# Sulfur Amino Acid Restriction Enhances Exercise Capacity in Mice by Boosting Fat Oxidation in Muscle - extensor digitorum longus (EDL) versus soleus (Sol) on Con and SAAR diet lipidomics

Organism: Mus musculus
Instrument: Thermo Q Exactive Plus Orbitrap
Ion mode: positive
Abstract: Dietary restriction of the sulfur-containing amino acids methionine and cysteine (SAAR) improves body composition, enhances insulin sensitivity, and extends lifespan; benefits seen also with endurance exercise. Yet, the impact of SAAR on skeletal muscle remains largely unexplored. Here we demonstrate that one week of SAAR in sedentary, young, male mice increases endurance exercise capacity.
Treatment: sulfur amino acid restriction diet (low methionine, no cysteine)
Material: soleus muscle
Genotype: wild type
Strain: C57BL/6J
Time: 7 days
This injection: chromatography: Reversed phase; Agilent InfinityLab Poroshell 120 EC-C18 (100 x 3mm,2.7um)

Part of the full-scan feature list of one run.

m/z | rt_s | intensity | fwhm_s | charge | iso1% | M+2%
736.411 | 407 | 8.6e5 | 68 | - | - | -
353.232 | 407 | 8.6e5 | 75 | - | - | -
383.242 | 407 | 7.6e5 | 64 | - | - | -
331.154 | 407 | 7.3e5 | 8 | - | - | -
900.480 | 407 | 7.0e5 | 39 | - | - | -
976.532 | 407 | 6.5e5 | 24 | - | - | -
681.389 | 407 | 6.4e5 | 61 | - | - | -
358.295 | 407 | 6.2e5 | 6 | - | - | -
417.211 | 407 | 5.1e5 | 11 | - | - | -
960.537 | 407 | 5.0e5 | 28 | - | - | -
572.342 | 407 | 4.4e5 | 49 | - | - | -
532.311 | 409 | 1.5e6 | 96 | - | - | -
682.364 | 409 | 1.4e6 | 42 | 1 | 34 | -
281.211 | 409 | 1.2e6 | 31 | - | - | -
632.400 | 409 | 9.3e5 | 50 | - | - | -
826.443 | 409 | 8.5e5 | 47 | 1 | 45 | -
604.332 | 409 | 7.2e5 | 84 | - | - | -
410.274 | 409 | 6.8e5 | 11 | - | - | -
697.383 | 409 | 5.9e5 | 61 | - | - | -
511.295 | 409 | 5.8e5 | 13 | - | - | -
722.395 | 409 | 5.8e5 | 75 | - | - | -
539.282 | 409 | 5.2e5 | 43 | - | - | -
386.326 | 409 | 4.5e5 | 6 | - | - | -
323.221 | 410 | 2.5e6 | 11 | - | - | -
335.221 | 410 | 2.0e6 | 75 | - | - | -
458.311 | 410 | 2.0e6 | 50 | 1 | 24 | -
386.289 | 410 | 1.3e6 | 26 | - | - | -
902.495 | 410 | 1.2e6 | 33 | 1 | 48 | -
333.167 | 410 | 1.2e6 | 10 | - | - | -
484.326 | 410 | 1.0e6 | 58 | - | - | -
558.363 | 410 | 1.0e6 | 52 | - | - | -
299.164 | 410 | 7.0e5 | 21 | - | - | -
750.427 | 410 | 6.2e5 | 57 | - | - | -
766.421 | 410 | 5.9e5 | 64 | - | - | -
642.359 | 410 | 5.4e5 | 11 | - | - | -
833.414 | 410 | 5.2e5 | 29 | - | - | -
570.348 | 410 | 5.2e5 | 22 | - | - | -
868.490 | 410 | 5.1e5 | 53 | - | - | -
723.435 | 410 | 4.8e5 | 25 | - | - | -
418.222 | 410 | 4.5e5 | 6 | - | - | -
736.447 | 410 | 4.3e5 | 29 | - | - | -
928.511 | 410 | 4.2e5 | 20 | - | - | -
293.211 | 411 | 1.3e6 | 49 | - | - | -
255.122 | 411 | 1.3e6 | 8 | - | - | -
794.453 | 411 | 6.3e5 | 63 | - | - | -
958.521 | 411 | 4.8e5 | 29 | - | - | -
854.474 | 411 | 4.7e5 | 33 | - | - | -
272.128 | 413 | 1.7e6 | 10 | - | - | -
267.195 | 413 | 1.6e6 | 40 | - | - | -
571.272 | 413 | 1.2e6 | 56 | - | - | -
472.326 | 413 | 1.1e6 | 81 | - | - | -
694.364 | 413 | 1.1e6 | 49 | - | - | -
495.300 | 413 | 6.5e5 | 8 | - | - | -
780.437 | 413 | 5.2e5 | 59 | - | - | -
607.353 | 413 | 4.8e5 | 60 | - | - | -
327.216 | 413 | 4.6e5 | 47 | - | - | -
407.203 | 413 | 4.5e5 | 21 | - | - | -
838.479 | 413 | 4.2e5 | 28 | - | - | -
882.469 | 413 | 3.9e5 | 28 | - | - | -
265.216 | 414 | 2.4e6 | 26 | 1 | 18 | -
680.385 | 414 | 2.0e6 | 68 | - | - | -
828.459 | 414 | 1.7e6 | 38 | 1 | 39 | -
666.369 | 414 | 1.3e6 | 49 | 1 | 27 | -
738.427 | 414 | 1.3e6 | 57 | 1 | 42 | -
361.201 | 414 | 9.5e5 | 10 | - | - | -
555.277 | 414 | 9.1e5 | 68 | - | - | -
810.448 | 414 | 8.2e5 | 58 | - | - | -
546.363 | 414 | 8.1e5 | 68 | - | - | -
686.396 | 414 | 8.1e5 | 11 | - | - | -
367.247 | 414 | 7.7e5 | 50 | - | - | -
349.200 | 414 | 7.5e5 | 81 | - | - | -
481.241 | 414 | 6.3e5 | 50 | - | - | -
738.391 | 414 | 5.2e5 | 42 | - | - | -
778.458 | 414 | 4.6e5 | 59 | - | - | -
808.432 | 414 | 4.0e5 | 33 | - | - | -
866.474 | 414 | 3.6e5 | 32 | - | - | -
311.200 | 416 | 1.5e6 | 11 | - | - | -
351.216 | 416 | 1.3e6 | 68 | - | - | -
812.464 | 416 | 1.0e6 | 50 | 1 | 40 | -
289.179 | 416 | 8.6e5 | 61 | - | - | -
886.500 | 416 | 7.7e5 | 39 | - | - | -
550.286 | 416 | 7.2e5 | 28 | - | - | -
365.232 | 416 | 6.3e5 | 64 | - | - | -
381.263 | 416 | 6.1e5 | 36 | - | - | -
674.504 | 416 | 5.6e5 | 14 | - | - | -
439.268 | 416 | 4.2e5 | 38 | - | - | -
253.143 | 416 | 3.9e5 | 10 | - | - | -
792.437 | 416 | 3.9e5 | 35 | - | - | -
676.426 | 416 | 3.7e5 | 8 | - | - | -
648.395 | 417 | 1.7e6 | 49 | 1 | 30 | -
486.342 | 417 | 1.0e6 | 86 | - | - | -
606.384 | 417 | 1.0e6 | 91 | - | - | -
269.174 | 417 | 9.3e5 | 17 | - | - | -
372.274 | 417 | 6.9e5 | 91 | - | - | -
759.377 | 417 | 5.5e5 | 60 | - | - | -
327.180 | 417 | 5.3e5 | 8 | - | - | -
764.442 | 417 | 4.7e5 | 38 | - | - | -
556.348 | 417 | 3.7e5 | 57 | - | - | -
591.357 | 417 | 3.6e5 | 28 | - | - | -
532.348 | 418 | 1.4e6 | 96 | - | - | -
283.226 | 418 | 9.8e5 | 21 | - | - | -
378.248 | 418 | 7.1e5 | 13 | - | - | -
437.258 | 418 | 5.7e5 | 13 | - | - | -
319.190 | 418 | 5.6e5 | 103 | - | - | -
597.937 | 418 | 5.6e5 | 25 | - | - | -
944.506 | 418 | 5.0e5 | 24 | - | - | -
279.159 | 418 | 4.5e5 | 8 | - | - | -
602.390 | 418 | 4.4e5 | 22 | - | - | -
283.190 | 418 | 4.0e5 | 13 | - | - | -
425.214 | 418 | 3.9e5 | 14 | - | - | -
484.269 | 420 | 3.1e6 | 17 | 1 | 36 | -
279.195 | 420 | 1.1e6 | 40 | - | - | -
472.290 | 420 | 9.8e5 | 91 | - | - | -
474.342 | 420 | 7.0e5 | 93 | - | - | -
720.416 | 420 | 6.4e5 | 88 | - | - | -
616.405 | 420 | 5.0e5 | 72 | - | - | -
336.225 | 420 | 4.5e5 | 14 | - | - | -
646.416 | 420 | 4.4e5 | 45 | - | - | -
419.283 | 420 | 4.3e5 | 14 | - | - | -
452.337 | 420 | 4.2e5 | 18 | - | - | -
852.495 | 420 | 4.1e5 | 42 | - | - | -
409.219 | 420 | 3.4e5 | 8 | - | - | -
383.279 | 421 | 1.6e6 | 11 | - | - | -
412.305 | 421 | 8.2e5 | 33 | - | - | -
251.128 | 421 | 7.6e5 | 7 | - | - | -
355.247 | 421 | 7.1e5 | 21 | - | - | -
544.384 | 421 | 5.3e5 | 85 | - | - | -
454.352 | 421 | 5.3e5 | 68 | - | - | -
255.159 | 421 | 5.1e5 | 10 | - | - | -
502.374 | 421 | 4.4e5 | 11 | - | - | -
394.331 | 421 | 3.8e5 | 10 | - | - | -
482.384 | 421 | 3.8e5 | 7 | - | - | -
501.325 | 421 | 3.3e5 | 8 | - | - | -
512.358 | 422 | 4.6e5 | 70 | - | - | -
347.185 | 422 | 4.5e5 | 31 | - | - | -
526.374 | 422 | 4.2e5 | 68 | - | - | -
320.206 | 424 | 2.6e6 | 10 | - | - | -
754.422 | 424 | 1.8e6 | 52 | 1 | 40 | -
608.328 | 424 | 1.7e6 | 24 | 1 | 25 | -
458.181 | 424 | 8.8e5 | 18 | - | - | -
369.263 | 424 | 7.4e5 | 32 | - | - | -
409.258 | 424 | 7.3e5 | 61 | - | - | -
259.133 | 424 | 7.1e5 | 6 | - | - | -
662.374 | 424 | 7.0e5 | 82 | - | - | -
870.469 | 424 | 6.6e5 | 42 | - | - | -
430.258 | 424 | 5.8e5 | 6 | - | - | -
349.236 | 424 | 5.7e5 | 45 | - | - | -
556.384 | 424 | 5.4e5 | 70 | - | - | -
574.395 | 424 | 4.7e5 | 71 | - | - | -
451.273 | 424 | 4.0e5 | 8 | - | - | -
514.301 | 424 | 3.9e5 | 14 | - | - | -
737.415 | 424 | 3.4e5 | 6 | - | - | -
375.206 | 425 | 2.5e6 | 8 | - | - | -
389.185 | 425 | 2.1e6 | 8 | - | - | -
500.321 | 425 | 1.4e6 | 88 | - | - | -
574.358 | 425 | 1.2e6 | 75 | - | - | -
477.335 | 425 | 1.2e6 | 54 | - | - | -
388.305 | 425 | 1.1e6 | 11 | - | - | -
385.221 | 425 | 8.7e5 | 63 | - | - | -
351.252 | 425 | 8.4e5 | 63 | - | - | -
321.206 | 425 | 7.8e5 | 93 | - | - | -
500.358 | 425 | 7.6e5 | 90 | - | - | -
732.546 | 425 | 7.3e5 | 13 | - | - | -
346.258 | 425 | 5.1e5 | 17 | - | - | -
415.211 | 425 | 4.6e5 | 6 | - | - | -
480.316 | 425 | 4.2e5 | 36 | - | - | -
604.405 | 425 | 3.8e5 | 45 | - | - | -
483.295 | 425 | 3.7e5 | 36 | - | - | -
578.390 | 425 | 3.3e5 | 33 | - | - | -
271.205 | 427 | 2.7e6 | 83 | 1 | 18 | -
360.237 | 427 | 1.9e6 | 15 | - | - | -
271.169 | 427 | 1.8e6 | 10 | - | - | -
253.195 | 427 | 1.1e6 | 12 | - | - | -
344.243 | 427 | 9.1e5 | 35 | - | - | -
796.432 | 427 | 7.2e5 | 60 | - | - | -
377.229 | 427 | 4.2e5 | 10 | - | - | -
942.527 | 427 | 4.1e5 | 29 | - | - | -
425.289 | 427 | 4.0e5 | 54 | - | - | -
297.206 | 427 | 3.4e5 | 15 | - | - | -
481.278 | 427 | 3.4e5 | 10 | - | - | -
281.174 | 428 | 1.4e6 | 15 | - | - | -
497.235 | 428 | 8.2e5 | 17 | - | - | -
309.148 | 428 | 6.5e5 | 6 | - | - | -
429.180 | 428 | 5.3e5 | 6 | - | - | -
253.158 | 428 | 5.0e5 | 6 | - | - | -
479.351 | 428 | 4.7e5 | 15 | - | - | -
263.128 | 428 | 4.5e5 | 7 | - | - | -
391.246 | 428 | 4.4e5 | 18 | - | - | -
407.241 | 428 | 4.3e5 | 25 | - | - | -
449.250 | 428 | 4.0e5 | 7 | - | - | -
597.324 | 428 | 4.0e5 | 11 | - | - | -
393.224 | 428 | 3.9e5 | 14 | - | - | -
322.237 | 429 | 2.1e6 | 11 | - | - | -
315.135 | 429 | 1.8e6 | 10 | - | - | -
352.248 | 429 | 1.4e6 | 18 | - | - | -
394.294 | 429 | 1.3e6 | 14 | 1 | 27 | -
396.346 | 429 | 1.3e6 | 10 | 1 | 28 | -
251.200 | 429 | 1.2e6 | 79 | - | - | -
342.300 | 429 | 1.2e6 | 10 | - | - | -
790.588 | 429 | 1.1e6 | 11 | - | - | -
300.203 | 429 | 1.1e6 | 17 | - | - | -
570.378 | 429 | 8.8e5 | 7 | - | - | -
465.245 | 429 | 7.3e5 | 15 | - | - | -
292.234 | 429 | 7.3e5 | 12 | - | - | -
344.162 | 429 | 5.1e5 | 10 | - | - | -
267.122 | 429 | 4.9e5 | 7 | - | - | -
467.261 | 429 | 4.7e5 | 10 | - | - | -
554.353 | 429 | 4.5e5 | 18 | - | - | -
419.247 | 429 | 4.4e5 | 7 | - | - | -
743.382 | 429 | 4.3e5 | 28 | - | - | -
669.345 | 429 | 4.0e5 | 21 | - | - | -
423.273 | 429 | 3.8e5 | 24 | - | - | -
960.500 | 429 | 3.8e5 | 12 | - | - | -
611.303 | 429 | 3.7e5 | 8 | - | - | -
671.361 | 429 | 3.4e5 | 17 | - | - | -
259.169 | 431 | 1.3e6 | 18 | - | - | -
261.221 | 431 | 1.2e6 | 21 | - | - | -
496.311 | 431 | 7.3e5 | 26 | - | - | -
341.195 | 431 | 4.4e5 | 12 | - | - | -
507.291 | 431 | 3.5e5 | 6 | - | - | -
267.174 | 432 | 2.9e6 | 10 | 1 | 19 | -
305.211 | 432 | 1.6e6 | 89 | 1 | 23 | -
343.190 | 432 | 1.4e6 | 10 | - | - | -
298.346 | 432 | 1.4e6 | 8 | - | - | -
309.242 | 432 | 1.2e6 | 39 | - | - | -
279.191 | 432 | 1.2e6 | 8 | - | - | -
426.284 | 432 | 7.9e5 | 36 | - | - | -
384.346 | 432 | 5.8e5 | 14 | - | - | -
304.284 | 432 | 5.0e5 | 11 | - | - | -
452.373 | 432 | 3.6e5 | 13 | - | - | -
889.100 | 432 | 3.5e5 | 7 | - | - | -
285.184 | 434 | 2.7e6 | 35 | 1 | 19 | -
363.206 | 434 | 1.3e6 | 10 | - | - | -
341.268 | 434 | 6.6e5 | 31 | - | - | -
886.464 | 434 | 5.1e5 | 14 | - | - | -
265.158 | 434 | 4.9e5 | 8 | - | - | -
844.572 | 434 | 4.7e5 | 6 | 2 | 109 | -
376.305 | 434 | 4.4e5 | 6 | - | - | -
401.216 | 434 | 4.3e5 | 17 | - | - | -
283.168 | 435 | 2.1e6 | 11 | 1 | 18 | -
365.268 | 435 | 1.1e6 | 15 | - | - | -
392.227 | 435 | 4.1e5 | 6 | - | - | -
362.253 | 435 | 3.5e5 | 29 | - | - | -
484.254 | 436 | 2.1e6 | 8 | 1 | 23 | -
498.379 | 436 | 5.6e5 | 68 | - | - | -
357.203 | 436 | 5.5e5 | 47 | - | - | -
438.321 | 436 | 4.0e5 | 22 | - | - | -
347.257 | 436 | 3.9e5 | 21 | - | - | -
329.209 | 436 | 3.8e5 | 14 | - | - | -
307.226 | 438 | 2.3e6 | 24 | 1 | 21 | -
253.179 | 438 | 2.1e6 | 10 | - | - | -
269.165 | 438 | 1.2e6 | 8 | - | - | -
291.195 | 438 | 1.2e6 | 82 | - | - | -
848.630 | 438 | 6.9e5 | 13 | - | - | -
724.449 | 438 | 6.4e5 | 14 | - | - | -
411.273 | 438 | 5.5e5 | 42 | - | - | -
406.279 | 438 | 5.4e5 | 28 | - | - | -
393.262 | 438 | 4.9e5 | 56 | - | - | -
272.294 | 438 | 4.1e5 | 15 | - | - | -
510.379 | 438 | 3.3e5 | 33 | - | - | -
313.216 | 439 | 2.5e6 | 11 | 1 | 23 | -
516.316 | 439 | 1.7e6 | 78 | 1 | 24 | -
281.189 | 439 | 1.0e6 | 11 | - | - | -
332.243 | 439 | 8.0e5 | 15 | - | - | -
370.258 | 439 | 7.8e5 | 15 | - | - | -
600.468 | 439 | 5.3e5 | 7 | - | - | -
540.389 | 439 | 3.9e5 | 47 | - | - | -
514.395 | 439 | 3.8e5 | 7 | - | - | -
660.353 | 439 | 3.4e5 | 7 | - | - | -
341.174 | 439 | 3.3e5 | 8 | - | - | -
363.170 | 441 | 1.7e6 | 10 | - | - | -
556.442 | 441 | 8.7e5 | 8 | - | - | -
680.423 | 441 | 8.2e5 | 11 | - | - | -
484.363 | 441 | 7.6e5 | 64 | - | - | -
423.214 | 441 | 7.5e5 | 17 | - | - | -
472.363 | 441 | 7.2e5 | 74 | - | - | -
325.179 | 441 | 7.1e5 | 7 | - | - | -
411.310 | 441 | 5.2e5 | 40 | - | - | -
327.252 | 441 | 5.1e5 | 15 | - | - | -
884.593 | 441 | 5.0e5 | 8 | - | - | -
395.279 | 441 | 4.7e5 | 53 | - | - | -
420.310 | 441 | 4.5e5 | 11 | - | - | -
496.363 | 441 | 4.0e5 | 33 | - | - | -
600.410 | 441 | 3.6e5 | 38 | - | - | -
310.201 | 442 | 3.0e6 | 10 | 1 | 17 | -
367.284 | 442 | 2.6e6 | 11 | 1 | 18 | -
381.299 | 442 | 1.9e6 | 11 | 1 | 21 | 32
361.234 | 442 | 1.7e6 | 15 | 1 | 20 | -
251.164 | 442 | 1.5e6 | 29 | - | - | -
410.326 | 442 | 1.4e6 | 14 | 1 | 26 | -
394.331 | 442 | 1.1e6 | 8 | - | - | -
512.415 | 442 | 1.0e6 | 8 | - | - | -
384.310 | 442 | 1.0e6 | 13 | - | - | -
424.342 | 442 | 1.0e6 | 13 | - | - | -
840.567 | 442 | 9.3e5 | 8 | 1 | 47 | -
426.357 | 442 | 8.3e5 | 14 | - | - | -
636.397 | 442 | 7.5e5 | 11 | - | - | -
349.273 | 442 | 6.5e5 | 63 | - | - | -
812.427 | 442 | 6.0e5 | 15 | - | - | -
470.368 | 442 | 4.7e5 | 8 | - | - | -
466.389 | 442 | 4.0e5 | 10 | - | - | -
336.225 | 442 | 3.7e5 | 31 | - | - | -
556.420 | 442 | 3.4e5 | 42 | - | - | -
688.426 | 442 | 3.3e5 | 24 | - | - | -
339.252 | 443 | 2.9e6 | 14 | 1 | 23 | -
382.294 | 443 | 2.7e6 | 11 | 1 | 22 | -
695.449 | 443 | 2.1e6 | 8 | 1 | 48 | -
434.274 | 443 | 1.8e6 | 21 | 1 | 22 | -
454.389 | 443 | 1.4e6 | 13 | 1 | 30 | -
353.268 | 443 | 1.4e6 | 32 | 1 | 21 | -
311.258 | 443 | 1.3e6 | 17 | - | - | -
261.148 | 443 | 1.3e6 | 8 | - | - | -
356.279 | 443 | 1.3e6 | 13 | - | - | -
408.347 | 443 | 1.2e6 | 11 | 1 | 28 | -
468.389 | 443 | 1.2e6 | 10 | - | - | -
422.274 | 443 | 1.2e6 | 14 | - | - | -
303.195 | 443 | 1.1e6 | 79 | - | - | -
438.357 | 443 | 1.0e6 | 17 | - | - | -
426.321 | 443 | 9.2e5 | 24 | - | - | -
379.283 | 443 | 9.1e5 | 39 | - | - | -
424.363 | 443 | 7.6e5 | 10 | - | - | -
316.198 | 443 | 7.5e5 | 21 | - | - | -
468.404 | 443 | 7.1e5 | 10 | - | - | -
279.195 | 443 | 6.9e5 | 28 | - | - | -
504.353 | 443 | 6.8e5 | 88 | - | - | -
448.269 | 443 | 6.6e5 | 13 | - | - | -
369.299 | 443 | 6.5e5 | 15 | - | - | -
420.347 | 443 | 6.3e5 | 25 | - | - | -
431.242 | 443 | 6.0e5 | 18 | - | - | -
253.143 | 443 | 4.9e5 | 10 | - | - | -
422.362 | 443 | 4.5e5 | 7 | - | - | -
366.300 | 443 | 4.4e5 | 33 | - | - | -
704.515 | 443 | 3.8e5 | 6 | - | - | -
375.193 | 443 | 3.8e5 | 8 | - | - | -
440.267 | 445 | 2.7e6 | 13 | 1 | 19 | -
333.206 | 445 | 1.9e6 | 42 | 1 | 20 | -
796.541 | 445 | 1.6e6 | 8 | 1 | 43 | -
377.266 | 445 | 1.0e6 | 11 | - | - | -
368.243 | 445 | 6.4e5 | 49 | - | - | -
514.374 | 445 | 6.3e5 | 75 | - | - | -
428.373 | 445 | 5.0e5 | 14 | - | - | -
906.672 | 445 | 4.9e5 | 11 | - | - | -
423.310 | 445 | 4.8e5 | 29 | - | - | -
660.489 | 445 | 4.6e5 | 10 | - | - | -
385.237 | 445 | 4.1e5 | 7 | - | - | -
380.336 | 445 | 3.8e5 | 7 | - | - | -
678.442 | 445 | 3.5e5 | 8 | - | - | -
363.310 | 445 | 3.3e5 | 7 | - | - | -
309.206 | 446 | 1.4e6 | 46 | - | - | -
309.278 | 446 | 1.2e6 | 11 | - | - | -
291.268 | 446 | 1.1e6 | 10 | - | - | -
275.237 | 446 | 1.1e6 | 15 | - | - | -
255.231 | 446 | 1.1e6 | 15 | - | - | -
500.335 | 446 | 4.4e5 | 7 | - | - | -
426.342 | 446 | 4.1e5 | 7 | - | - | -
423.241 | 446 | 4.0e5 | 10 | - | - | -
445.223 | 446 | 3.9e5 | 8 | - | - | -
752.515 | 448 | 2.2e6 | 10 | 1 | 41 | -
293.211 | 448 | 6.5e5 | 8 | - | - | -
616.462 | 448 | 5.5e5 | 13 | - | - | -
382.316 | 448 | 4.2e5 | 18 | - | - | -
440.336 | 449 | 3.2e6 | 10 | 1 | 24 | -
287.200 | 449 | 2.7e6 | 53 | 1 | 20 | -
329.174 | 449 | 1.4e6 | 13 | - | - | -
376.284 | 449 | 8.7e5 | 10 | - | - | -
322.237 | 449 | 5.4e5 | 10 | - | - | -
364.284 | 449 | 5.2e5 | 10 | - | - | -
414.357 | 449 | 4.7e5 | 21 | - | - | -
350.268 | 449 | 4.4e5 | 6 | - | - | -
708.488 | 450 | 2.8e6 | 10 | 1 | 38 | -
358.295 | 450 | 2.5e6 | 13 | 1 | 19 | -
307.263 | 450 | 2.2e6 | 19 | 1 | 24 | -
323.257 | 450 | 1.6e6 | 40 | 1 | 23 | -
284.177 | 450 | 1.0e6 | 8 | - | - | -
403.201 | 450 | 8.6e5 | 10 | - | - | -
406.331 | 450 | 7.6e5 | 13 | - | - | -
392.315 | 450 | 7.0e5 | 10 | - | - | -
340.320 | 450 | 5.6e5 | 8 | - | - | -
558.400 | 450 | 4.3e5 | 64 | - | - | -
327.077 | 452 | 3.1e6 | 8 | 1 | 20 | -
315.156 | 452 | 2.9e6 | 10 | 1 | 17 | -
376.232 | 452 | 2.3e6 | 14 | 1 | 17 | -
267.174 | 452 | 2.2e6 | 8 | 1 | 20 | -
313.179 | 452 | 2.0e6 | 18 | 1 | 22 | -
269.190 | 452 | 1.9e6 | 15 | 1 | 19 | -
338.232 | 452 | 1.8e6 | 10 | 1 | 23 | -
267.231 | 452 | 1.4e6 | 14 | - | - | -
483.271 | 452 | 1.1e6 | 10 | - | - | -
366.263 | 452 | 1.1e6 | 8 | - | - | -
572.436 | 452 | 7.8e5 | 10 | - | - | -
380.279 | 452 | 6.2e5 | 10 | - | - | -
257.153 | 452 | 6.2e5 | 17 | - | - | -
409.294 | 452 | 4.7e5 | 63 | - | - | -
964.713 | 452 | 4.0e5 | 8 | - | - | -
496.399 | 452 | 3.9e5 | 58 | - | - | -
482.383 | 452 | 3.8e5 | 51 | - | - | -
263.127 | 452 | 3.7e5 | 7 | - | - | -
516.389 | 452 | 3.3e5 | 88 | - | - | -
451.304 | 452 | 3.3e5 | 51 | - | - | -
301.179 | 453 | 1.8e6 | 13 | 1 | 19 | -
